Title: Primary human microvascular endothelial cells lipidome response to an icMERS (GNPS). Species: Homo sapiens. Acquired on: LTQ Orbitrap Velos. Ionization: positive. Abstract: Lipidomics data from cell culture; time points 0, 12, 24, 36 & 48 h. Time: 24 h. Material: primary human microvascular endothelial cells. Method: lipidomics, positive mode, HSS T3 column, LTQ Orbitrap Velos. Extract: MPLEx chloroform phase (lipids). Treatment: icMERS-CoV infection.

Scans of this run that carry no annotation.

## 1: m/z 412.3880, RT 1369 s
130.0605 <196> 141.0850 <188>
159.1068 <119> 221.0761 <93>
227.1576 <99> 239.1502 <201>
354.2877 <181> 356.2495 <135>
367.2899 <106> 376.3235 <600>
377.3419 <98> 393.3877 <112>
394.3659 <1000> 395.3080 <693>

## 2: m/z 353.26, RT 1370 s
95.0808 <274> 109.0795 <566>
111.1258 <231> 123.1159 <556>
125.1537 <198> 137.1677 <385>
151.1378 <808> 165.1419 <342>
179.1626 <219> 191.1951 <343>
193.1572 <592> 309.2954 <221>
317.3038 <664> 335.2799 <1000>

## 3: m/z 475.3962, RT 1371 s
209.1503 <10> 289.0618 <17>
307.0720 <27> 321.2752 <35>
345.1240 <76> 363.1347 <115>
363.2730 <120> 401.1863 <101>
403.3531 <12> 419.1970 <158>
460.3747 <27> 475.3982 <1000>

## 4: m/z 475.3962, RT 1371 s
321.2831 <78> 363.2943 <296>
364.2603 <45> 401.1700 <25>
403.3978 <23> 419.1930 <1000>
457.3735 <53> 460.3543 <68>

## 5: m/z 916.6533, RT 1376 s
227.1776 <31> 309.2863 <444>
353.2888 <50> 441.4515 <46>
485.3352 <21> 591.4279 <22>
637.3457 <79> 855.7461 <26>
856.6907 <67> 899.6227 <1000>

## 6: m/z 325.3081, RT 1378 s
95.0850 <604> 97.1006 <390>
109.1008 <1000> 111.1164 <365>
121.1006 <226> 123.1165 <851>
135.1165 <221> 137.1322 <474>
149.1320 <251> 151.1477 <435>
163.1476 <176> 165.1635 <270>
191.1791 <166> 195.0646 <147>

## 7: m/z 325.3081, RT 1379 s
95.1303 <52> 99.0997 <57>
109.1186 <104> 123.1424 <130>
125.1139 <51> 137.1316 <70>
151.1765 <125> 165.1538 <182>
179.1958 <55> 191.2019 <80>
193.2338 <75> 251.1724 <51>
289.3081 <348> 307.3096 <1000>

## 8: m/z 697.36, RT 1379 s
133.0854 <100> 309.2776 <1000>
310.2811 <721>

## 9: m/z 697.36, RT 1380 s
309.3149 <262> 310.3189 <204>
323.3159 <56> 599.4785 <22>
637.3875 <42> 639.3807 <88>
679.5161 <481> 680.5284 <1000>

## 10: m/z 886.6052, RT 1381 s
283.2636 <396> 869.1080 <133>
869.7244 <1000>

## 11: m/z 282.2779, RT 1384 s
128.1290 <30> 135.1263 <26>
137.1072 <32> 142.1205 <27>
149.1287 <33> 151.1517 <24>
163.1323 <31> 170.1918 <25>
177.1645 <27> 184.2001 <31>
198.1938 <37> 212.2020 <28>
247.2455 <546> 265.2568 <1000>

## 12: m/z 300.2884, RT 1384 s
95.0849 <113> 97.1007 <37>
109.1007 <84> 123.1164 <47>
137.1319 <30> 239.2360 <102>
282.2782 <303> 283.2623 <924>
300.2887 <1000>

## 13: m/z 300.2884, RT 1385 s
282.3528 <182> 283.2781 <1000>

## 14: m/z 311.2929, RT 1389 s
109.0856 <128> 123.0953 <86>
125.1172 <64> 137.0983 <56>
149.0762 <107> 151.1475 <138>
165.1258 <109> 177.2260 <61>
191.1830 <130> 205.2540 <65>
255.1374 <67> 275.2983 <352>
279.1859 <74> 293.2463 <1000>

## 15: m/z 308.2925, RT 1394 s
109.1321 <101> 123.1169 <90>
137.1479 <82> 151.1782 <88>
165.1591 <194> 179.2139 <91>
183.1686 <97> 193.1808 <81>
207.2038 <103> 225.2426 <81>
253.2250 <82> 263.3077 <105>
273.3130 <222> 291.3024 <1000>

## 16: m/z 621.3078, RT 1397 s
322.2311 <45> 353.2180 <88>
437.4007 <20> 509.2763 <35>
545.4214 <37> 563.4780 <25>
565.2690 <1000> 566.2520 <286>
575.4694 <34> 602.4343 <21>
603.4546 <60> 604.4183 <32>
612.3221 <55>

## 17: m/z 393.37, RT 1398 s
95.0808 <37> 109.1046 <118>
123.1146 <72> 137.1233 <49>
151.1404 <149> 191.1772 <89>
193.1802 <73> 233.2398 <78>
281.2153 <42> 337.0757 <516>
338.1537 <52> 357.4311 <90>
375.3418 <1000> 376.2896 <420>

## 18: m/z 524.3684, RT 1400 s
184.1072 <233> 469.1549 <372>
506.4235 <1000> 507.2092 <32>

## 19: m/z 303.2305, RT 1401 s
135.0801 <23> 149.0594 <80>
149.0958 <13> 173.0957 <131>
175.1114 <16> 177.0906 <62>
191.1062 <52> 201.1270 <597>
215.1426 <14> 219.1374 <57>
233.1530 <17> 285.2206 <15>
303.2312 <1000>

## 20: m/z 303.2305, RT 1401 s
107.0631 <109> 135.1336 <48>
149.0872 <99> 163.1738 <43>
177.1856 <58> 191.1168 <253>
201.1620 <1000> 205.1227 <58>
217.1692 <53> 219.1768 <167>
233.2072 <155> 245.2079 <42>
247.1931 <55> 285.2564 <385>

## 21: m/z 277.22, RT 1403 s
109.1394 <138> 123.1468 <176>
135.1093 <142> 137.1714 <155>
151.1469 <265> 161.1869 <161>
165.1900 <251> 175.2276 <213>
179.2278 <140> 193.1816 <265>
203.1330 <250> 207.2018 <147>
221.2581 <312> 259.2188 <1000>

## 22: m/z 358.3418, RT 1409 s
138.1503 <84> 158.1824 <114>
172.1811 <111> 233.2132 <83>
246.2468 <103> 295.3697 <84>
302.3213 <269> 303.1561 <584>
312.2603 <80> 313.3466 <113>
316.3345 <128> 323.3727 <130>
340.3543 <1000> 341.3701 <609>

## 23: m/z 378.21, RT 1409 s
95.0855 <383> 109.1010 <663>
131.8886 <331> 171.1826 <318>
250.2534 <342> 266.0072 <295>
268.7581 <398> 322.2014 <950>
360.3263 <1000>

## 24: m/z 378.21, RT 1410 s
113.1532 <56> 115.1328 <94>
123.1212 <67> 157.0662 <44>
195.1186 <63> 222.2510 <46>
294.2860 <52> 315.2256 <63>
319.3546 <88> 322.3211 <232>
332.2956 <83> 342.3279 <59>
360.3454 <1000> 361.2646 <357>

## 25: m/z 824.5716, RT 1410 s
99.0436 <29> 111.0435 <31>
133.0853 <33> 155.0697 <24>
171.1375 <314> 199.1688 <39>
227.1999 <348> 309.2776 <1000>

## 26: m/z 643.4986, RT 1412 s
140.1066 <176> 377.2532 <80>
378.2602 <197> 417.3194 <43>
445.3144 <1000> 475.3117 <285>
489.3758 <115> 490.3846 <90>
501.3776 <111> 529.4444 <86>
531.3734 <277> 557.4388 <562>
587.4374 <59> 643.4953 <370>

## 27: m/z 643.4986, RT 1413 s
378.3100 <184> 445.3605 <85>
475.4577 <106> 490.4096 <325>
501.4529 <90> 531.4135 <1000>
557.4213 <777> 558.0739 <65>
585.4489 <44> 587.4984 <318>
613.5605 <264> 625.4716 <208>
626.5708 <327> 634.7328 <205>

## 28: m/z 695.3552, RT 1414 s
481.3929 <61> 506.4178 <74>
510.3383 <70> 611.6039 <49>
632.8610 <65> 635.5939 <448>
637.4839 <68> 639.4052 <75>
649.6172 <91> 658.9562 <46>
665.4741 <54> 677.6958 <195>
678.5294 <1000> 687.0006 <842>

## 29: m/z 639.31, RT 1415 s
337.0229 <25> 338.0261 <32>
339.0275 <22> 393.0853 <47>
394.0884 <81> 395.0906 <70>
471.1224 <28> 526.1825 <147>
527.1847 <307> 582.2441 <222>
583.2472 <1000> 639.3102 <156>

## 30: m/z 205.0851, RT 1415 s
102.9540 <268> 121.1007 <642>
135.0797 <1000> 135.1164 <570>
143.0178 <281> 149.0588 <471>
149.0962 <452> 149.1319 <859>
161.8477 <272> 171.0342 <333>
172.9866 <277> 177.1270 <402>
202.0377 <276> 205.0860 <622>

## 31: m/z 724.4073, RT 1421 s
297.3065 <77> 309.2787 <1000>
310.2595 <84> 364.2873 <143>
637.3572 <61> 638.3985 <196>
661.4960 <86> 679.0845 <106>
679.7396 <118> 688.9672 <55>
689.7206 <86> 706.5261 <144>
707.5870 <381> 715.6217 <86>

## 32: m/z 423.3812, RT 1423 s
95.0850 <404> 97.1006 <302>
109.1007 <1000> 111.0798 <189>
111.1163 <270> 121.1007 <224>
123.1164 <646> 137.1321 <347>
149.1318 <220> 151.1476 <496>
163.1475 <296> 191.1786 <221>
367.2258 <230> 405.3712 <884>

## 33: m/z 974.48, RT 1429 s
581.3340 <120> 637.3060 <1000>
643.6839 <130> 654.2401 <143>
655.4600 <96> 656.9922 <198>
674.3445 <109> 683.5942 <190>
787.7702 <176> 874.5108 <125>
913.6843 <279> 938.7733 <183>
956.5629 <112> 957.6681 <309>

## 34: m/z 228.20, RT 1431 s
129.1172 <25> 151.1908 <37>
175.1743 <368> 193.1879 <909>
210.2024 <135> 211.1886 <1000>

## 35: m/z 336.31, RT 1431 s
83.0880 <43> 112.0949 <231>
141.1512 <30> 159.1658 <24>
163.0048 <58> 175.1326 <20>
224.2029 <1000> 301.3271 <98>
318.3307 <55> 319.3446 <269>

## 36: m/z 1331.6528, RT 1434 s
1001.5872 <1000> 1013.3070 <985>
1067.7302 <444> 1071.8812 <222>
1121.0482 <273> 1184.8634 <616>
1191.3944 <229> 1254.1516 <249>
1258.4978 <289> 1279.0560 <206>
1285.6392 <533> 1295.9076 <356>
1296.7714 <355> 1315.0226 <890>

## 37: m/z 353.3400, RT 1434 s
95.0850 <434> 97.1007 <445>
109.1008 <1000> 111.1164 <448>
121.1008 <127> 123.1165 <743>
127.1115 <153> 135.1165 <133>
137.1322 <461> 149.1320 <297>
151.1478 <601> 165.1634 <143>
177.1636 <128> 191.1790 <245>

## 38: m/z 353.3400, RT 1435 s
95.1305 <355> 109.1020 <798>
111.1240 <303> 123.1567 <764>
125.1277 <242> 137.1172 <477>
151.1624 <1000> 165.1672 <454>
179.1712 <307> 191.1809 <417>
193.2188 <800> 309.2799 <290>
317.3691 <812> 335.3562 <906>

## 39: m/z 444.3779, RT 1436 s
318.2331 <244> 372.3226 <76>
381.3158 <153> 384.3775 <107>
388.2667 <233> 389.2888 <182>
398.4664 <73> 399.2603 <155>
408.3517 <83> 409.4594 <92>
426.3259 <824> 427.2663 <809>
435.4868 <422> 444.3772 <1000>

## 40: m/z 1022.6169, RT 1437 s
309.3503 <1000> 385.1813 <263>
386.3643 <337> 660.3978 <350>
821.6818 <317> 860.0799 <380>
865.8514 <308> 903.9251 <546>
977.7000 <339> 984.7037 <692>
987.8452 <436> 1004.9925 <580>
1005.8419 <950> 1013.5016 <272>

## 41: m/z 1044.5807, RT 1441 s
227.2215 <89> 283.2585 <52>
309.3456 <128> 593.4371 <36>
751.5439 <35> 759.5958 <72>
877.6816 <102> 959.7260 <41>
1008.6550 <47> 1009.5919 <115>
1014.8455 <37> 1026.8425 <251>
1027.6561 <1000> 1028.4363 <36>

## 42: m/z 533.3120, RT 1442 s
405.4680 <85> 419.3026 <156>
420.3069 <434> 421.2990 <232>
445.4655 <62> 473.4436 <97>
475.4499 <196> 477.3203 <67>
488.5162 <78> 497.4507 <117>
515.3441 <1000> 516.3641 <195>
517.4958 <54> 524.7435 <158>

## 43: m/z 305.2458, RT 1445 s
109.1008 <67> 135.0801 <292>
147.0802 <43> 149.0957 <115>
151.0750 <320> 161.0958 <45>
165.0907 <277> 175.1113 <434>
179.1065 <49> 189.1269 <43>
203.1426 <76> 217.1584 <39>
287.2366 <44> 305.2463 <1000>

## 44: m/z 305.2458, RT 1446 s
109.1351 <69> 135.0863 <337>
149.1035 <269> 151.1043 <224>
163.0934 <125> 165.1336 <315>
175.1131 <1000> 177.2135 <163>
179.1277 <73> 203.1264 <129>
217.2097 <103> 221.1252 <61>
231.2014 <118> 287.2667 <679>

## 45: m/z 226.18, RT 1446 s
95.0850 <79> 107.0850 <65>
121.1008 <33> 131.0852 <36>
149.1319 <38> 163.1477 <152>
173.1320 <312> 180.1742 <97>
181.1581 <48> 191.1426 <105>
198.1846 <56> 208.1690 <219>
209.1529 <213> 226.1797 <1000>

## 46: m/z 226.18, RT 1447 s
173.1454 <359> 191.1544 <355>
208.1592 <1000> 209.1493 <573>
226.1772 <52>

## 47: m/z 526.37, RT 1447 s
104.1065 <454> 105.1097 <140>
184.0729 <1000> 185.0764 <390>
186.0772 <263> 239.0468 <23>
343.3094 <24> 465.2319 <37>
469.1175 <34> 470.1195 <195>
508.3651 <169> 526.3742 <700>

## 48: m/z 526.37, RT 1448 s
184.0457 <129> 185.0739 <49>
186.0883 <44> 463.5166 <33>
465.3055 <23> 469.2678 <22>
470.1725 <110> 481.5329 <21>
506.4053 <31> 508.4098 <1000>
509.4313 <69>

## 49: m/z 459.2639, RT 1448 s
291.0773 <369> 347.1396 <914>
403.2023 <1000>

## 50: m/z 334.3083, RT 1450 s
95.0850 <167> 109.1007 <179>
123.1164 <140> 127.1114 <193>
141.1270 <207> 155.1427 <130>
166.1585 <328> 169.1583 <114>
180.1743 <479> 194.1535 <136>
208.1691 <173> 306.3147 <116>
316.2988 <209> 334.3091 <1000>

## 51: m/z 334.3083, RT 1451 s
81.0877 <39> 109.1243 <41>
123.0979 <44> 127.1063 <82>
141.1121 <93> 168.1237 <39>
180.1942 <95> 194.1707 <224>
204.1267 <39> 208.1928 <303>
218.2491 <54> 234.2571 <40>
246.1820 <55> 316.3309 <1000>

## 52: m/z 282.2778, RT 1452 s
114.1392 <24> 135.1027 <28>
137.1043 <21> 149.1616 <34>
151.1530 <23> 156.1743 <23>
163.1597 <37> 170.1709 <28>
177.1469 <22> 184.1848 <24>
198.2206 <41> 212.2634 <29>
247.2753 <495> 265.2423 <1000>

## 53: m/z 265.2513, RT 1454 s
95.0850 <151> 97.1006 <166>
109.1007 <141> 111.0799 <72>
111.1164 <111> 121.1008 <106>
123.1165 <118> 135.1165 <104>
137.1321 <67> 149.1320 <83>
163.1477 <103> 177.1633 <69>
247.2414 <219> 265.2515 <1000>

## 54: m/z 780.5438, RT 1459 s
227.1725 <35> 309.2740 <267>
762.9409 <117> 763.5787 <1000>

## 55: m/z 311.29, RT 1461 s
95.1149 <70> 109.1033 <135>
123.1192 <110> 125.1124 <79>
137.1027 <80> 149.1475 <170>
151.1634 <166> 165.1551 <143>
167.1297 <76> 191.2084 <245>
205.2070 <66> 255.2101 <67>
275.2965 <532> 293.3028 <1000>

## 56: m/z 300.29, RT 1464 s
149.0327 <30> 150.1429 <39>
240.2142 <43> 244.0891 <75>
245.1577 <22> 265.2487 <38>
270.2838 <151> 272.2952 <210>
282.2706 <1000> 283.2119 <265>

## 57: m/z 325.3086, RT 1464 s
95.0849 <218> 97.1006 <144>
109.1007 <229> 111.1163 <130>
121.1008 <94> 123.1164 <284>
135.1166 <84> 137.1320 <148>
149.1319 <87> 151.1476 <97>
163.1477 <84> 165.1631 <82>
307.2982 <117> 325.3072 <1000>

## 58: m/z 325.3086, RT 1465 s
123.0854 <98> 137.0637 <94>
151.1574 <56> 163.1135 <49>
165.1507 <87> 179.1855 <53>
181.1227 <39> 191.2143 <45>
267.2563 <45> 280.1317 <56>
289.2663 <252> 298.2875 <48>
307.2617 <1000> 308.1814 <105>

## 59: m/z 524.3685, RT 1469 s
184.0156 <213> 469.1562 <118>
479.5263 <32> 506.4271 <1000>
507.4351 <218>

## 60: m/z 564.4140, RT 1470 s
282.3041 <71> 283.3037 <47>
309.3210 <112> 462.3982 <28>
480.4073 <1000> 481.4843 <153>
504.5051 <21> 508.4109 <423>
509.4602 <84> 546.5602 <147>
547.4744 <687>

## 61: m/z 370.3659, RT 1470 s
95.0851 <46> 97.1005 <54>
106.0858 <210> 109.1006 <47>
127.1115 <50> 155.1424 <49>
267.2661 <42> 309.2775 <212>
324.3260 <114> 327.3445 <95>
341.3598 <71> 342.3624 <142>
352.3559 <470> 370.3679 <1000>

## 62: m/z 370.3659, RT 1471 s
106.0484 <28> 270.2234 <20>
307.2626 <24> 309.3560 <56>
315.2578 <36> 324.2864 <98>
325.2664 <28> 328.3552 <21>
334.2853 <22> 335.2780 <31>
352.3391 <1000> 353.2515 <482>
354.9553 <28>

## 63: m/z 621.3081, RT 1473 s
311.2861 <8> 508.5721 <8>
509.2826 <12> 563.4904 <8>
565.2592 <353> 566.2535 <112>
602.5783 <12> 603.4648 <23>
604.4161 <10> 612.3027 <27>
612.9366 <10> 621.3144 <1000>

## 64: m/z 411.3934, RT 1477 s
149.0843 <87> 271.2432 <72>
289.2372 <334> 299.2439 <77>
323.3815 <56> 337.3275 <69>
351.3097 <181> 355.1859 <578>
356.2597 <97> 364.3585 <64>
365.3623 <88> 375.3997 <123>
393.3497 <1000> 394.4048 <196>

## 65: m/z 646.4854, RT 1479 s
475.5385 <90> 492.3807 <55>
518.4647 <173> 534.4167 <1000>
535.3883 <112> 541.5352 <115>
574.6057 <47> 585.6245 <90>
599.6030 <175> 600.6223 <109>
628.5431 <108> 629.5450 <42>
631.5130 <181> 637.4606 <50>

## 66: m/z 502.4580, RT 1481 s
140.1225 <75> 251.1663 <31>
363.3076 <468> 389.4227 <101>
390.3219 <1000> 390.9512 <29>
484.4120 <21> 485.3368 <25>

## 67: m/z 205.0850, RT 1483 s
108.9541 <49> 135.0969 <317>
149.0452 <1000> 161.1748 <46>
187.1772 <57>

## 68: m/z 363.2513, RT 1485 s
123.1452 <105> 149.0095 <189>
163.1901 <81> 195.1950 <70>
209.2452 <55> 247.0655 <1000>
251.2518 <245> 265.2107 <140>
279.2979 <105> 293.3398 <99>
305.2145 <111> 307.3135 <158>
345.2924 <778> 346.3010 <62>

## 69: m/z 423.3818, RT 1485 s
95.0850 <210> 97.1007 <144>
109.1008 <514> 111.0800 <111>
111.1164 <160> 123.1165 <351>
137.1322 <195> 149.1323 <123>
151.1478 <352> 163.1479 <150>
165.1633 <103> 191.1790 <115>
387.3614 <191> 405.3715 <1000>

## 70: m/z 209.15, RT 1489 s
81.0761 <64> 107.1240 <24>
111.0851 <26> 131.1455 <33>
149.0343 <381> 151.0968 <54>
153.1669 <40> 163.1420 <101>
167.0625 <218> 173.1220 <427>
181.1483 <41> 182.1713 <41>
191.1094 <1000> 192.1968 <76>

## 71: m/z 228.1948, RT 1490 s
95.0850 <502> 97.1007 <190>
109.1008 <503> 119.0852 <130>
123.1164 <87> 133.1009 <190>
137.0958 <101> 147.1166 <118>
151.1477 <154> 175.1477 <1000>
193.1582 <559> 210.1848 <645>
211.1689 <243> 228.1949 <505>

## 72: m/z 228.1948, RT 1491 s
95.1220 <31> 109.1504 <29>
115.0774 <20> 175.1622 <401>
193.1571 <878> 210.2314 <138>
211.1449 <1000>

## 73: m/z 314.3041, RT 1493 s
95.0849 <441> 97.1006 <215>
109.1007 <244> 111.1165 <79>
123.1163 <168> 128.1069 <61>
137.1322 <55> 257.2462 <128>
258.2504 <154> 268.2983 <75>
286.3090 <236> 296.2935 <1000>
296.3300 <140> 297.2777 <739>

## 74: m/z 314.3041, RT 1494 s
240.2458 <42> 257.2531 <24>
258.2647 <60> 268.2724 <27>
269.2352 <28> 278.3481 <38>
296.3359 <1000> 297.2865 <617>

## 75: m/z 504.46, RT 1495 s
141.1355 <42> 251.2170 <32>
252.2377 <26> 363.3851 <109>
364.3764 <415> 365.3712 <210>
390.3715 <324> 391.3755 <1000>
392.3702 <582> 443.3044 <154>
459.3044 <353> 461.2947 <137>
486.4023 <102> 487.3768 <61>

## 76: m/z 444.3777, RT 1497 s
123.1382 <103> 223.2225 <121>
255.2181 <77> 257.2571 <116>
318.2858 <285> 381.4631 <135>
384.2974 <85> 388.3983 <298>
389.4188 <105> 399.3634 <231>
409.3547 <126> 416.4786 <92>
426.3499 <1000> 427.3233 <742>

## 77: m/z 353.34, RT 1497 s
95.0849 <395> 97.1006 <500>
109.1007 <1000> 111.1164 <617>
123.1164 <838> 125.1320 <210>
127.1112 <259> 137.1321 <568>
149.1320 <318> 151.1477 <780>
165.1632 <256> 177.1631 <152>
191.1790 <491> 193.1944 <230>

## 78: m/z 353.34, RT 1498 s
95.1050 <335> 97.1074 <240>
109.1018 <650> 111.1143 <266>
123.0975 <692> 125.1647 <239>
137.1372 <410> 151.1660 <977>
179.2087 <269> 191.2059 <418>
193.1846 <726> 233.2505 <264>
317.3165 <758> 335.3097 <1000>

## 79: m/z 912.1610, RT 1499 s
283.0217 <48> 339.9868 <103>
510.1722 <20> 538.1247 <1000>
556.1516 <247> 651.6271 <139>
652.6254 <54> 895.1371 <72>

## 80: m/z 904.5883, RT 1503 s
283.2144 <80> 287.0926 <87>
644.6586 <77> 645.6498 <155>
719.8494 <120> 744.6034 <72>
774.5883 <69> 817.6660 <277>
818.5851 <91> 868.8831 <79>
869.7309 <130> 875.1081 <88>
886.7793 <645> 887.6879 <1000>

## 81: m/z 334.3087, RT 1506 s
95.0849 <167> 109.1008 <143>
123.1165 <117> 127.1114 <159>
141.1270 <176> 155.1426 <99>
166.1586 <272> 180.1742 <395>
194.1535 <105> 208.1689 <132>
236.2003 <94> 306.3146 <170>
316.2989 <171> 334.3092 <1000>

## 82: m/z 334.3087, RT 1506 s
127.1439 <75> 141.1487 <111>
166.1553 <65> 180.1933 <167>
194.1797 <260> 204.1846 <63>
208.1915 <419> 218.2052 <42>
222.2328 <62> 234.2885 <51>
246.3097 <53> 260.2538 <43>
306.3202 <61> 316.3076 <1000>

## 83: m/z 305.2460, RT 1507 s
109.1006 <55> 135.0801 <294>
147.0801 <51> 149.0957 <116>
151.0749 <316> 161.0957 <46>
165.0907 <247> 175.1113 <464>
177.1268 <42> 179.1063 <44>
189.1270 <49> 203.1428 <83>
287.2357 <41> 305.2463 <1000>

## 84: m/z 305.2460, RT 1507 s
83.1032 <131> 109.0972 <69>
135.0854 <308> 149.1144 <240>
151.0907 <208> 165.1476 <264>
175.1265 <1000> 177.1451 <185>
179.1584 <69> 189.2045 <63>
203.1200 <121> 217.2599 <86>
231.2042 <98> 287.2630 <668>

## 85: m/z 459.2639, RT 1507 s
291.0772 <259> 309.2776 <33>
347.1394 <769> 403.2022 <1000>

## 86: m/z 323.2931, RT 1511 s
95.0849 <294> 97.1006 <182>
109.1007 <474> 113.0592 <606>
123.1164 <465> 137.0957 <204>
137.1320 <368> 151.1476 <282>
155.1063 <302> 165.1632 <194>
183.1375 <178> 277.2884 <175>
305.2822 <313> 323.2919 <1000>

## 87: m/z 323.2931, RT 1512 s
151.1536 <85> 165.1623 <94>
169.1344 <94> 183.0745 <109>
197.1464 <131> 211.1479 <128>
225.1958 <114> 239.2126 <164>
249.2518 <134> 253.1539 <104>
267.2037 <104> 277.2928 <264>
287.2550 <159> 305.2619 <1000>

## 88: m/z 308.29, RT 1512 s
69.0666 <68> 152.1546 <80>
180.1550 <118> 182.1827 <121>
192.2268 <147> 194.1709 <201>
206.1873 <216> 208.2652 <162>
220.2153 <235> 234.2715 <195>
252.0590 <74> 273.2275 <117>
290.2723 <1000> 291.2277 <292>

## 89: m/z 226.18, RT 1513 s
95.0850 <72> 107.0851 <71>
121.1007 <29> 131.0851 <45>
149.1321 <47> 163.1476 <147>
173.1320 <301> 180.1742 <96>
181.1581 <54> 191.1425 <112>
198.1846 <59> 208.1690 <227>
209.1530 <220> 226.1796 <1000>

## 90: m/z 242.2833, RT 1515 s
56.9818 <699> 101.1267 <147>
123.1112 <97> 127.1204 <82>
143.1586 <314> 171.1337 <78>
184.2102 <374> 187.0461 <216>
189.2097 <207> 200.1748 <100>
207.2393 <506> 215.1767 <176>
224.1191 <989> 225.1731 <1000>

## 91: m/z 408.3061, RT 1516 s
220.2000 <163> 221.1566 <643>
222.1936 <211> 249.1599 <231>
250.1789 <694> 266.1839 <549>
334.3749 <118> 350.3382 <134>
362.3302 <669> 363.2468 <235>
389.4231 <112> 390.3583 <1000>
391.2971 <369> 406.2924 <238>
